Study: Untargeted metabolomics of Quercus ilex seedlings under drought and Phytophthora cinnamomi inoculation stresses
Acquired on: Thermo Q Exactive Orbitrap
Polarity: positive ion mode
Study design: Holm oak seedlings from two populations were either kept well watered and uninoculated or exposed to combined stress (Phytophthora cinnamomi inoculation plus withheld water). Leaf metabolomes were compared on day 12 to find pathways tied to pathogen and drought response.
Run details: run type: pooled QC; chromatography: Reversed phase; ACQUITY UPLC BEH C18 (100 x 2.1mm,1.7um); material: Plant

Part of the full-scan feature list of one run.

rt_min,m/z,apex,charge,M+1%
0.50,199.063,4.3e6,-,-
0.50,156.065,3.8e6,-,-
0.50,220.118,3.6e6,-,-
0.50,268.103,3.5e6,-,-
0.50,198.076,3.3e6,-,-
0.50,202.107,3.3e6,-,-
0.50,219.097,3.2e6,-,-
0.50,158.154,3.0e6,-,-
0.50,265.091,2.6e6,-,-
0.50,125.023,2.5e6,-,-
0.50,192.050,2.4e6,-,-
0.50,134.059,2.4e6,-,-
0.50,396.149,2.4e6,-,-
0.50,71.049,2.2e6,-,-
0.50,167.037,2.1e6,-,-
0.50,233.113,2.0e6,-,-
0.50,263.088,1.9e6,-,-
0.50,315.071,1.8e6,-,-
0.50,108.081,1.8e6,-,-
0.50,227.058,1.7e6,-,-
0.50,158.117,1.7e6,-,-
0.50,305.065,1.6e6,-,-
0.50,883.206,1.5e6,-,-
0.50,611.139,1.4e6,-,-
0.50,179.091,1.3e6,-,-
0.51,162.076,6.3e6,-,-
0.51,133.049,5.0e6,-,-
0.51,197.048,3.6e6,-,-
0.51,289.069,3.5e6,-,-
0.51,153.054,3.2e6,-,-
0.51,935.077,2.1e6,-,-
0.51,119.034,2.0e6,-,-
0.51,181.053,1.9e6,-,-
0.51,189.123,1.9e6,-,-
0.51,153.058,1.8e6,-,-
0.51,372.150,1.4e6,-,-
0.51,173.055,8.3e6,-,-
0.51,241.074,5.1e6,-,-
0.51,158.081,3.7e6,-,-
0.51,262.128,3.4e6,-,-
0.51,79.021,2.2e6,-,-
0.51,300.144,2.2e6,-,-
0.51,293.098,1.6e6,-,-
0.51,123.047,1.4e6,-,-
0.51,161.081,1.4e6,-,-
0.52,291.084,1.3e7,1,13
0.52,113.034,5.5e6,-,-
0.52,274.092,4.0e6,-,-
0.52,143.034,3.2e6,-,-
0.52,172.060,2.9e6,-,-
0.52,109.065,2.5e6,-,-
0.52,245.076,2.2e6,-,-
0.52,188.091,8.7e6,1,9
0.52,72.081,6.2e6,-,-
0.52,310.149,5.4e6,1,14
0.52,298.149,3.0e6,-,-
0.52,226.128,2.5e6,-,-
0.52,212.092,2.5e6,-,-
0.52,307.080,2.3e6,-,-
0.52,206.066,1.9e6,-,-
0.53,238.128,6.1e6,-,-
0.53,131.010,3.2e6,-,-
0.53,328.160,2.0e6,-,-
0.53,595.144,3.5e6,1,35
0.53,160.060,2.4e6,-,-
0.53,200.055,1.6e6,-,-
0.53,107.070,1.4e6,-,-
0.54,344.134,4.6e6,1,19
0.54,305.084,3.9e6,-,-
0.54,275.074,2.8e6,-,-
0.54,211.063,2.5e6,-,-
0.54,284.099,2.0e6,-,-
0.54,152.057,1.4e6,-,-
0.54,256.139,1.3e6,-,-
0.54,302.076,1.3e6,-,-
0.55,189.073,2.5e6,-,-
0.55,159.062,6.3e6,-,-
0.55,210.061,6.0e6,-,-
0.55,291.987,2.0e6,-,-
0.56,340.123,3.8e6,-,-
0.56,345.079,3.7e6,-,-
0.57,173.041,1.6e6,-,-
0.58,157.010,9.9e6,1,4
0.58,233.945,1.5e6,-,-
0.59,322.112,1.6e6,1,16
0.59,89.060,6.5e6,-,-
0.59,321.115,3.6e6,-,-
0.63,124.039,1.0e7,-,-
0.63,123.055,3.4e6,1,8
0.64,102.128,2.8e6,-,-
0.64,185.041,1.6e6,-,-
0.64,149.002,1.7e6,-,-
0.65,229.154,7.1e6,1,12
0.67,139.039,6.8e6,-,-
0.67,222.061,1.5e6,1,18
0.67,196.058,1.4e6,-,-
0.68,103.075,1.9e6,-,-
0.68,143.068,4.5e6,1,6
0.69,85.065,4.1e6,-,-
0.69,241.154,2.5e6,1,15
0.69,150.077,2.3e6,-,-
0.69,291.951,2.0e6,-,-
0.69,157.013,1.3e6,-,-
0.69,139.002,3.6e6,1,7
0.69,147.029,3.1e6,1,7
0.69,175.023,2.7e6,-,-
0.69,111.008,1.4e6,-,-
0.70,129.018,5.8e6,-,-
0.70,193.034,2.0e6,-,-
0.71,275.073,2.4e6,1,10
0.72,152.070,3.5e6,1,8
0.74,332.134,7.2e6,1,16
0.74,111.023,1.5e6,-,-
0.74,84.044,1.8e6,-,-
0.75,259.092,3.4e6,1,11
0.75,152.032,3.0e6,-,-
0.79,177.076,2.9e6,-,-
0.80,240.144,4.7e6,1,12
0.82,195.086,2.7e6,1,8
0.82,376.160,1.6e6,1,17
0.82,113.060,1.3e6,-,-
0.82,165.055,1.3e7,1,10
0.82,147.044,2.4e6,1,12
0.82,102.970,1.8e6,-,-
0.83,136.076,1.1e7,1,8
0.83,123.044,4.3e6,1,8
0.83,119.049,2.1e6,-,-
0.85,101.023,3.8e6,-,-
0.86,226.128,2.8e6,1,9
0.86,229.068,2.4e6,1,9
0.86,207.086,2.4e6,1,10
0.86,138.091,1.0e7,1,10
0.88,231.084,7.2e6,1,9
0.88,261.037,1.6e6,-,-
0.88,314.092,1.3e6,-,-
0.89,169.047,3.1e6,1,7
0.91,102.970,1.6e6,-,-
0.93,186.076,1.4e6,-,-
0.96,141.958,1.7e6,-,-
0.97,102.970,1.9e6,-,-
0.97,268.104,3.7e6,1,11
0.97,129.018,2.4e6,-,-
0.97,150.969,1.3e6,-,-
0.98,319.100,1.9e6,-,-
0.99,161.011,7.1e6,1,5
1.00,151.039,1.6e6,-,-
1.02,649.218,1.3e6,1,30
1.02,202.071,1.8e6,1,11
1.02,342.116,1.5e6,1,16
1.03,86.096,7.5e6,1,6
1.03,171.029,2.8e6,-,-
1.06,284.099,4.2e6,1,11
1.06,102.970,1.9e6,-,-
1.06,152.056,2.2e6,-,-
1.07,302.087,3.0e6,-,-
1.07,212.092,1.6e6,-,-
1.07,171.026,1.3e6,-,-
1.08,179.070,6.5e6,1,11
1.08,137.060,4.2e6,1,10
1.08,237.073,4.1e6,1,12
1.08,286.092,3.4e6,-,-
1.09,197.081,1.7e6,1,12
1.11,294.154,3.8e6,-,-
1.11,102.970,2.0e6,-,-
1.12,184.060,3.1e6,1,10
1.14,201.073,2.3e6,1,9
1.17,367.063,2.7e6,1,15
1.17,170.081,2.7e6,1,9
1.17,153.018,2.6e6,1,8
1.17,188.092,9.7e6,1,8
1.17,102.970,1.9e6,-,-
1.19,102.970,2.1e6,-,-
1.21,220.081,1.6e6,1,8
1.22,935.078,1.8e6,1,48
1.24,221.092,2.1e6,1,11
1.27,116.986,2.6e6,-,-
1.27,131.070,2.0e6,-,-
1.31,102.970,2.1e6,-,-
1.31,289.089,1.5e6,1,12
1.31,115.039,1.3e6,-,-
1.35,383.144,3.2e6,1,21
1.37,227.091,3.6e6,-,-
1.38,867.212,2.3e6,1,56
1.40,173.078,1.8e6,1,7
1.47,129.054,7.4e6,-,-
1.49,166.050,3.0e6,-,-
1.49,158.081,1.5e6,1,8
1.53,286.092,3.1e6,-,-
1.55,102.970,2.2e6,-,-
1.57,298.092,1.3e6,-,-
1.59,345.081,4.7e6,-,-
1.63,116.986,2.7e6,-,-
1.63,181.987,3.7e6,-,-
1.64,129.054,6.9e6,-,-
1.65,102.970,2.3e6,-,-
1.69,156.065,3.1e6,-,-
1.73,141.052,1.6e6,-,-
1.81,399.126,2.3e6,1,18
1.81,102.970,2.2e6,-,-
1.82,179.070,1.6e6,1,15
1.84,137.060,2.1e6,1,11
1.86,129.054,6.7e6,-,-
1.86,103.054,1.3e6,-,-
1.86,305.065,5.2e6,1,13
1.86,139.039,4.9e6,-,-
1.86,169.049,1.3e6,-,-
1.88,102.970,2.2e6,-,-
1.90,595.144,1.2e7,1,34
1.90,116.986,2.6e6,-,-
1.91,129.054,6.5e6,-,-
1.91,102.970,2.3e6,-,-
1.95,116.986,2.5e6,-,-
1.96,319.100,2.0e6,1,14
2.01,177.956,1.6e6,-,-
2.02,303.105,1.3e6,1,12
2.04,139.075,2.0e6,1,10
2.06,161.969,1.5e6,-,-
2.07,159.013,3.0e6,-,-
2.07,229.927,1.9e6,-,-
2.08,116.986,2.7e6,-,-
2.10,149.961,6.5e6,-,-
2.10,129.054,5.8e6,-,-
2.14,328.139,1.5e6,1,20
2.15,167.068,4.0e6,1,8
2.15,127.075,2.0e6,1,8
2.15,103.039,1.5e6,-,-
2.17,145.086,5.4e6,1,8
2.17,167.971,1.9e6,-,-
2.19,197.081,4.6e6,-,-
2.19,209.081,3.2e6,1,12
2.19,429.136,2.8e6,1,18
2.19,227.091,2.0e6,1,12
2.19,424.181,1.6e6,1,18
2.19,116.986,2.8e6,-,-
2.20,171.029,2.0e6,-,-
2.23,116.986,2.9e6,-,-
2.23,113.964,1.5e6,-,-
2.26,172.977,6.4e6,-,-
2.26,143.959,1.5e6,-,-
2.32,116.986,2.9e6,-,-
2.35,184.985,1.6e6,-,-
2.36,116.986,3.2e6,-,-
2.37,102.970,2.3e6,-,-
2.39,327.071,2.1e6,1,16
2.39,161.981,1.4e6,-,-
2.46,200.092,7.5e6,1,10
2.47,129.054,5.4e6,-,-
2.49,180.063,6.0e6,1,8
2.49,203.139,2.1e6,-,-
2.49,112.076,1.5e6,-,-
2.53,185.042,4.9e6,1,8
2.54,153.054,1.3e6,-,-
2.55,113.060,2.1e6,-,-
2.55,175.036,1.6e6,-,-
2.56,123.044,1.5e6,-,-
2.56,137.060,1.3e6,-,-
2.58,355.099,1.4e6,-,-
2.58,171.065,1.4e6,1,10
2.61,104.963,2.7e6,-,-
2.63,883.207,1.3e6,1,48
2.63,303.086,4.8e6,1,17
2.63,177.992,1.6e6,-,-
2.63,347.131,1.6e6,1,15
2.67,220.118,7.6e6,1,10
2.67,281.106,4.0e6,1,11
2.68,116.986,4.5e6,-,-
2.68,157.083,1.8e6,-,-
2.71,817.109,1.5e6,1,39
2.71,134.996,2.3e6,-,-
2.76,453.139,1.4e6,1,24
2.78,437.107,5.7e6,1,20
2.78,459.089,1.4e6,1,22
2.80,303.105,1.3e6,1,12
2.80,443.159,1.5e6,1,22
2.83,482.129,4.5e6,1,23
2.83,313.055,4.4e6,1,15
2.83,487.084,3.3e6,1,22
2.84,421.076,1.9e6,1,19
2.84,465.102,1.9e6,1,25
2.84,753.166,1.9e6,1,38
2.84,447.092,1.3e6,1,25
2.84,217.104,2.0e6,1,10
2.86,169.049,2.4e6,1,9
2.88,167.068,3.2e6,1,8
2.88,127.075,2.1e6,1,7
2.88,145.086,5.2e6,-,-
2.90,206.045,1.1e7,1,11
2.92,196.003,3.9e6,-,-
2.92,213.076,1.5e6,1,12
2.92,134.996,2.5e6,-,-
2.96,303.105,3.0e6,1,13
2.96,883.207,1.4e6,1,54
2.97,298.149,1.4e6,1,13
2.99,368.097,6.6e6,1,16
2.99,157.083,5.1e6,1,7
2.99,595.144,2.7e6,1,31
3.02,404.155,3.3e6,1,20
3.02,332.134,1.9e6,1,17
3.02,440.134,1.6e6,1,22
3.03,134.996,2.7e6,-,-
3.03,102.128,2.0e6,-,-
3.04,129.054,4.9e6,-,-
3.04,102.970,1.8e6,-,-
3.04,384.114,1.3e6,1,11
3.04,421.112,1.6e6,-,-
3.05,134.996,2.8e6,-,-
3.05,591.149,1.4e6,1,32
3.07,427.102,2.3e6,1,24
3.07,151.039,1.7e6,-,-
3.10,229.107,2.0e6,1,12
3.11,867.212,3.8e6,1,52
3.11,102.970,1.8e6,-,-
3.11,465.102,2.0e6,1,26
3.12,134.996,2.8e6,-,-
3.13,146.060,4.0e6,-,-
3.13,144.081,2.1e6,-,-
3.13,132.081,2.0e6,-,-
3.13,118.065,2.3e6,1,10
3.14,367.150,4.2e6,-,-
3.14,272.196,3.5e6,1,13
3.14,159.091,2.9e6,-,-
3.14,783.239,2.6e6,1,43
3.15,141.054,1.8e6,-,-
3.15,589.202,2.1e6,1,31
3.15,385.112,1.9e6,1,19
3.16,231.170,2.5e6,1,13
3.16,407.094,2.3e6,1,23
3.16,430.170,2.1e6,1,22
3.17,402.139,1.8e6,1,17
3.18,421.168,2.1e6,1,22
3.18,134.996,2.9e6,-,-
3.19,102.970,1.7e6,-,-
3.21,102.091,5.2e6,1,6
3.22,102.970,1.5e6,-,-
3.22,192.065,3.3e6,-,-
3.24,127.039,5.7e6,-,-
3.24,601.131,6.5e6,1,33
3.24,577.133,2.7e6,1,60
3.24,156.102,2.2e6,1,9
3.24,245.044,1.5e6,1,13
3.25,539.186,1.8e6,1,25
3.26,234.206,1.8e6,1,12
3.26,188.164,1.5e6,1,11
3.26,153.127,1.2e7,1,11
3.26,135.117,6.8e6,1,10
3.26,206.175,2.4e6,-,-
3.27,211.130,3.0e6,1,11
3.28,134.996,2.7e6,-,-
3.29,247.060,1.8e6,1,14
3.30,157.083,3.3e6,1,8
3.30,135.101,1.3e6,-,-
3.31,134.996,3.0e6,-,-
3.31,102.970,1.5e6,-,-
3.31,361.110,3.9e6,1,14
3.31,185.078,2.7e6,1,6
3.31,227.125,2.7e6,1,11
3.31,169.122,1.9e6,1,12
3.34,144.081,4.6e6,1,10
3.35,333.115,3.0e6,1,14
3.35,437.107,1.7e6,1,22
3.36,251.089,5.3e6,1,13
3.36,137.060,2.1e6,1,8
3.37,311.160,3.1e6,1,17
3.38,243.086,2.7e6,1,13
3.38,102.970,1.5e6,-,-
3.38,265.068,1.3e6,1,15
3.39,391.102,1.4e6,1,21
3.40,307.168,2.4e6,-,-
3.42,377.141,2.6e6,1,15
3.42,116.986,8.1e6,-,-
3.42,149.012,3.9e6,-,-
3.42,136.073,3.5e6,1,7
3.42,134.996,3.1e6,-,-
3.42,373.183,1.8e6,1,17
3.42,209.153,1.3e6,1,15
3.43,302.123,1.1e7,1,15
3.43,324.105,5.7e6,1,15
3.43,87.080,4.6e6,-,-
3.43,123.044,1.5e6,-,-
3.44,495.168,4.2e6,1,20
3.44,427.121,1.7e6,1,18
3.45,374.144,5.6e6,1,18
3.45,211.057,2.6e6,1,11
3.45,593.128,1.8e6,1,39
3.45,146.060,1.5e6,-,-
3.45,317.102,1.4e6,1,15
3.45,281.099,2.9e6,1,10
3.45,347.181,1.8e6,-,-
3.46,402.154,1.4e6,1,41
3.46,408.050,1.4e6,-,-
3.47,121.065,2.9e6,1,9
3.47,634.076,2.2e6,-,-
3.48,455.601,1.3e6,2,40
3.48,391.011,1.8e6,-,-
3.48,207.065,1.3e6,-,-
3.49,579.149,9.7e6,1,37
3.49,151.039,1.5e6,-,-
3.49,603.146,1.4e6,1,33
3.49,503.191,1.4e6,1,44
3.49,118.086,6.2e6,-,-
